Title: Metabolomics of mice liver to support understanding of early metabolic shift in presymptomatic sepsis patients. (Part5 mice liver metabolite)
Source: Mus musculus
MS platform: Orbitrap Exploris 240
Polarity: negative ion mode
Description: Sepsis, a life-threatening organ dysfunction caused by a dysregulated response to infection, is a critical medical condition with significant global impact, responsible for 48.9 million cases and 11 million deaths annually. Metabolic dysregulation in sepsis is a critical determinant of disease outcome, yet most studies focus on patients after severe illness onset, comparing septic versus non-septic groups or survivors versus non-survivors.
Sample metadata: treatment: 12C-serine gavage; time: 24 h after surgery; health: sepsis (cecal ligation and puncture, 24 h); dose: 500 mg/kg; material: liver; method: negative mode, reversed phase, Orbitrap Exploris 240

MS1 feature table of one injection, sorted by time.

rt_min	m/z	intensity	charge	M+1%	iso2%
1.85	274.859	7.3e4	1	15	-
1.85	160.893	5.1e4	-	-	-
1.85	159.894	4.2e4	-	-	-
1.85	149.887	4.2e4	-	-	-
1.85	530.135	3.9e4	-	-	-
1.85	203.889	3.8e4	-	-	-
1.86	170.871	1.5e5	-	-	-
1.86	136.910	1.3e5	-	-	-
1.86	164.836	1.3e5	-	-	-
1.86	172.868	1.1e5	-	-	-
1.86	183.848	1.0e5	-	-	-
1.86	187.861	9.2e4	-	-	-
1.86	162.893	7.3e4	-	-	-
1.86	153.900	4.2e4	-	-	-
1.87	180.973	1.0e5	-	-	-
1.89	323.029	8.4e4	-	-	-
1.89	248.904	6.6e4	-	-	-
1.90	381.091	1.7e5	-	-	-
1.90	494.790	5.4e4	-	-	-
1.91	136.863	1.7e5	-	-	-
1.91	180.900	1.6e5	-	-	-
1.91	239.903	1.1e5	-	-	-
1.91	257.914	7.3e4	-	-	-
1.91	344.866	6.7e4	-	-	-
1.91	348.026	6.6e4	-	-	-
1.91	238.858	6.3e4	-	-	-
1.91	326.830	5.4e4	-	-	-
1.91	182.897	5.2e4	-	-	-
1.91	197.890	4.8e4	-	-	-
1.91	210.885	4.6e4	-	-	-
1.91	138.907	4.5e4	-	-	-
1.91	453.786	4.4e4	-	-	-
1.91	248.887	4.3e4	-	-	-
1.91	212.882	4.3e4	-	-	-
1.91	558.065	4.3e4	-	-	-
1.91	98.907	4.2e4	-	-	-
1.92	272.173	1.4e5	-	-	-
1.92	185.845	7.6e4	-	-	-
1.92	231.871	7.3e4	-	-	-
1.92	189.858	6.4e4	-	-	-
1.92	265.851	5.7e4	-	-	-
1.92	240.855	4.0e4	-	-	-
1.92	275.880	4.0e4	-	-	-
1.93	195.811	1.2e5	-	-	-
1.93	255.822	1.1e5	-	-	-
1.93	129.936	9.8e4	-	-	-
1.93	256.955	9.4e4	-	-	-
1.93	170.833	8.6e4	-	-	-
1.93	272.958	8.2e4	-	-	-
1.93	128.035	7.7e4	-	-	-
1.93	305.992	7.5e4	-	-	-
1.93	258.978	7.2e4	-	-	-
1.93	172.830	5.2e4	-	-	-
1.93	193.877	4.7e4	-	-	-
1.94	178.018	1.3e5	-	-	-
1.94	134.988	9.4e4	-	-	-
1.94	141.868	3.8e4	-	-	-
1.96	250.929	4.6e4	-	-	-
1.96	116.035	4.2e4	-	-	-
1.96	221.947	4.1e4	-	-	-
1.97	337.994	2.5e5	1	12	-
1.97	353.913	9.6e4	-	-	-
1.97	355.910	9.3e4	-	-	-
1.97	340.943	8.7e4	-	-	-
1.97	321.931	7.9e4	-	-	-
1.97	395.953	6.0e4	-	-	-
1.97	315.941	4.9e4	-	-	-
1.98	168.836	6.1e4	-	-	-
1.99	219.845	2.4e5	-	-	-
1.99	221.842	1.6e5	-	-	-
2.00	229.874	2.1e5	-	-	-
2.00	257.819	1.0e5	-	-	-
2.00	234.062	6.5e4	-	-	-
2.03	102.934	5.7e4	-	-	-
2.03	656.715	4.9e4	1	26	22
2.04	163.847	2.2e5	-	-	-
2.04	161.850	2.1e5	-	-	-
2.04	209.834	1.8e5	-	-	-
2.04	129.936	1.7e5	-	-	-
2.04	187.874	1.6e5	-	-	-
2.04	197.808	1.5e5	-	-	-
2.04	199.899	1.4e5	-	-	-
2.04	129.867	1.3e5	-	-	-
2.04	189.871	1.2e5	-	-	-
2.04	238.875	1.2e5	-	-	-
2.04	153.913	1.1e5	-	-	-
2.04	223.902	9.8e4	-	-	-
2.04	123.878	8.9e4	-	-	-
2.04	213.873	8.7e4	-	-	-
2.04	293.885	8.0e4	-	-	-
2.04	265.890	7.6e4	-	-	-
2.04	143.884	7.6e4	-	-	-
2.04	144.923	7.4e4	-	-	-
2.04	228.846	7.1e4	-	-	-
2.04	165.844	6.9e4	-	-	-
2.04	199.805	6.4e4	-	-	-
2.04	283.856	6.4e4	-	-	-
2.04	210.879	5.6e4	-	-	-
2.04	230.843	5.4e4	-	-	-
2.04	119.907	5.2e4	-	-	-
2.04	169.907	5.2e4	-	-	-
2.04	145.881	4.9e4	-	-	-
2.04	242.888	4.5e4	-	-	-
2.04	179.842	4.1e4	-	-	-
2.04	157.863	4.0e4	-	-	-
2.04	285.853	3.9e4	-	-	-
2.05	100.934	2.1e5	-	-	-
2.05	173.926	9.3e4	-	-	-
2.07	187.072	2.3e5	1	8	-
2.08	264.912	6.1e4	-	-	-
2.08	416.142	4.4e4	-	-	-
2.09	178.920	2.1e5	-	-	-
2.09	232.976	2.0e5	-	-	-
2.09	268.978	1.6e5	-	-	-
2.09	332.900	1.1e5	-	-	-
2.09	144.959	1.1e5	-	-	-
2.09	203.014	9.9e4	-	-	-
2.09	313.004	9.8e4	-	-	-
2.09	185.963	7.7e4	-	-	-
2.09	180.917	6.8e4	-	-	-
2.09	392.885	6.7e4	1	25	-
2.09	227.973	6.5e4	-	-	-
2.09	234.976	6.5e4	-	-	-
2.09	87.009	5.7e4	-	-	-
2.09	115.021	5.6e4	-	-	-
2.09	375.918	5.4e4	-	-	-
2.09	535.830	5.2e4	1	43	-
2.09	367.869	5.1e4	-	-	-
2.09	189.957	5.1e4	-	-	-
2.09	410.888	5.0e4	1	44	37
2.09	196.957	4.7e4	-	-	-
2.09	242.979	4.2e4	-	-	-
2.09	214.897	4.1e4	-	-	-
2.09	143.952	4.1e4	-	-	-
2.09	201.038	4.0e4	-	-	-
2.09	188.921	4.0e4	-	-	-
2.09	306.936	3.8e4	-	-	-
2.11	213.889	2.5e5	-	-	-
2.11	227.937	2.2e5	-	-	-
2.11	173.963	2.2e5	-	-	-
2.11	187.978	2.1e5	-	-	-
2.11	346.880	2.0e5	1	17	-
2.11	229.952	1.7e5	-	-	-
2.11	244.968	1.5e5	-	-	-
2.11	188.949	1.5e5	-	-	-
2.11	229.972	1.5e5	-	-	-
2.11	155.952	1.3e5	-	-	-
2.11	420.916	1.2e5	1	25	-
2.11	377.897	9.7e4	-	-	-
2.11	183.947	8.2e4	-	-	-
2.11	464.942	7.8e4	-	-	-
2.11	241.974	7.4e4	-	-	-
2.11	201.958	6.9e4	-	-	-
2.11	199.978	6.6e4	-	-	-
2.11	267.944	6.1e4	-	-	-
2.11	225.957	6.0e4	-	-	-
2.11	376.926	5.8e4	-	-	-
2.11	221.012	5.1e4	-	-	-
2.11	99.926	4.9e4	-	-	-
2.11	172.947	4.7e4	-	-	-
2.11	240.983	3.9e4	-	-	-
2.11	157.968	3.8e4	-	-	-
2.12	169.899	7.3e4	-	-	-
2.13	215.886	1.8e5	-	-	-
2.13	223.918	1.5e5	-	-	-
2.13	262.909	1.4e5	-	-	-
2.13	233.947	1.2e5	-	-	-
2.13	260.909	9.7e4	-	-	-
2.13	259.910	9.1e4	-	-	-
2.13	256.911	8.7e4	-	-	-
2.13	334.880	7.0e4	-	-	-
2.13	179.928	6.1e4	-	-	-
2.13	258.909	6.0e4	-	-	-
2.13	225.915	5.4e4	-	-	-
2.13	261.910	5.4e4	-	-	-
2.13	262.087	4.1e4	-	-	-
2.13	537.808	3.8e4	1	31	-
2.14	422.895	5.7e4	-	-	-
2.14	171.896	5.1e4	-	-	-
2.16	379.877	6.3e4	-	-	-
2.17	244.130	1.4e5	1	12	-
2.17	369.848	5.7e4	-	-	-
2.18	256.955	7.8e4	-	-	-
2.18	183.848	5.5e4	-	-	-
2.18	187.861	4.6e4	-	-	-
2.20	217.119	3.0e5	1	11	-
2.20	352.013	4.9e4	-	-	-
2.20	343.981	4.5e4	-	-	-
2.20	173.093	4.0e4	-	-	-
2.22	341.984	7.8e4	-	-	-
2.24	195.811	9.6e4	-	-	-
2.24	255.822	9.1e4	-	-	-
2.24	257.819	8.6e4	-	-	-
2.26	163.847	2.1e5	-	-	-
2.26	161.850	2.1e5	-	-	-
2.26	197.808	1.1e5	-	-	-
2.26	285.853	4.2e4	-	-	-
2.26	179.842	3.8e4	-	-	-
2.28	315.864	4.1e4	-	-	-
2.29	191.020	4.4e4	-	-	-
